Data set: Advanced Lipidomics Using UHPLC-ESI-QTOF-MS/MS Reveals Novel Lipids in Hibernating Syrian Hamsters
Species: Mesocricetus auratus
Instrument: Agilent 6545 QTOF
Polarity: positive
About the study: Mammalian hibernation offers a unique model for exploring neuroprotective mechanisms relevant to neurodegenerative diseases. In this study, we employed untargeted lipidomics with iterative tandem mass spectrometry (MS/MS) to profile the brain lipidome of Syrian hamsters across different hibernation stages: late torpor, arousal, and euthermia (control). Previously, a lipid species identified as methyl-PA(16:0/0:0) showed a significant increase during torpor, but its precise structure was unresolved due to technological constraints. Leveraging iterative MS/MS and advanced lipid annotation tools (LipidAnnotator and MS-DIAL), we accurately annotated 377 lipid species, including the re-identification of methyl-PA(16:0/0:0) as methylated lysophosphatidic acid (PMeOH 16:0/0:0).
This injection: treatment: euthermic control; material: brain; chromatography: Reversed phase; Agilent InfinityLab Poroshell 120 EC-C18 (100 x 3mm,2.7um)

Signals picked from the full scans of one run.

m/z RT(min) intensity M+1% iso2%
754.738 12.65 2.1e3 - -
1183.393 12.65 1.8e3 - -
685.621 12.65 1.4e3 - -
1142.366 12.65 1.4e3 76 80
696.687 12.65 1.3e3 57 -
985.766 12.65 1.2e3 - -
594.591 12.65 8.9e2 - -
1504.020 12.65 7.5e2 - -
838.747 12.67 1.2e3 - -
722.711 12.67 9.3e2 - -
613.476 12.67 5.4e2 - -
683.629 12.69 1.2e3 - -
635.643 12.69 7.8e2 - -
300.988 12.69 6.8e2 - -
354.996 12.69 6.2e2 - -
227.212 12.69 5.5e2 - -
699.660 12.70 1.2e3 - -
739.658 12.70 9.4e2 55 -
642.601 12.70 7.7e2 - -
652.411 12.70 6.4e2 - -
694.675 12.70 6.0e2 - -
192.138 12.70 5.7e2 - -
776.572 12.70 5.3e2 - -
683.596 12.72 9.5e2 - -
649.659 12.72 6.6e2 - -
150.127 12.72 6.6e2 - -
673.549 12.72 6.6e2 - -
101.060 12.72 6.3e2 - -
465.332 12.72 6.0e2 - -
386.381 12.74 6.3e2 - -
133.086 12.74 5.9e2 - -
449.034 12.74 5.7e2 - -
879.776 12.75 3.7e3 64 -
869.720 12.75 3.2e3 58 22
409.372 12.75 8.5e2 - -
1480.022 12.75 8.4e2 - -
1502.005 12.75 8.4e2 - -
625.518 12.75 8.2e2 - -
284.179 12.75 6.7e2 - -
162.112 12.75 6.5e2 - -
999.781 12.75 6.0e2 - -
270.000 12.75 5.8e2 - -
320.294 12.75 5.5e2 - -
122.096 12.75 5.3e2 - -
795.629 12.77 4.4e3 72 -
817.610 12.77 3.8e3 48 -
1013.797 12.77 2.4e3 55 26
696.652 12.77 1.4e3 - -
318.279 12.77 7.7e2 - -
738.566 12.77 7.5e2 - -
427.388 12.77 5.5e2 - -
430.293 12.77 5.5e2 - -
1257.411 12.79 1.7e3 121 -
1451.989 12.79 1.3e3 - -
575.503 12.79 1.2e3 - -
1218.384 12.79 1.1e3 - -
1430.008 12.79 1.1e3 - -
839.745 12.79 8.7e2 - -
791.689 12.79 8.0e2 - -
1216.384 12.79 7.8e2 - -
103.955 12.79 7.5e2 - -
895.732 12.79 6.2e2 - -
603.534 12.80 1.6e3 47 -
881.781 12.80 1.5e3 - -
608.607 12.80 8.9e2 - -
762.694 12.80 7.8e2 - -
817.700 12.80 6.1e2 - -
768.753 12.82 1.3e3 - -
607.603 12.82 1.1e3 - -
1456.024 12.82 1.1e3 - -
601.517 12.82 9.5e2 - -
895.787 12.82 9.2e2 60 -
610.607 12.82 8.4e2 - -
680.659 12.82 8.0e2 - -
663.676 12.82 7.1e2 - -
469.316 12.82 6.5e2 - -
371.228 12.82 6.4e2 - -
949.891 12.82 6.4e2 - -
948.892 12.82 5.5e2 - -
950.770 12.84 4.5e3 - -
712.645 12.84 1.8e3 54 -
736.728 12.84 1.3e3 - -
892.717 12.84 1.1e3 - -
158.154 12.84 9.2e2 - -
853.761 12.84 7.6e2 - -
1078.819 12.84 7.6e2 - -
738.553 12.84 7.2e2 - -
374.328 12.84 6.1e2 - -
440.357 12.84 5.7e2 - -
753.672 12.85 3.0e3 62 25
405.368 12.85 1.2e3 - -
789.618 12.85 7.4e2 - -
733.569 12.85 6.0e2 - -
240.154 12.85 5.9e2 - -
453.166 12.85 5.4e2 - -
810.731 12.85 5.4e2 - -
952.760 12.87 3.8e3 - -
861.676 12.87 1.7e3 67 -
779.690 12.87 1.4e3 52 -
370.991 12.87 9.1e2 - -
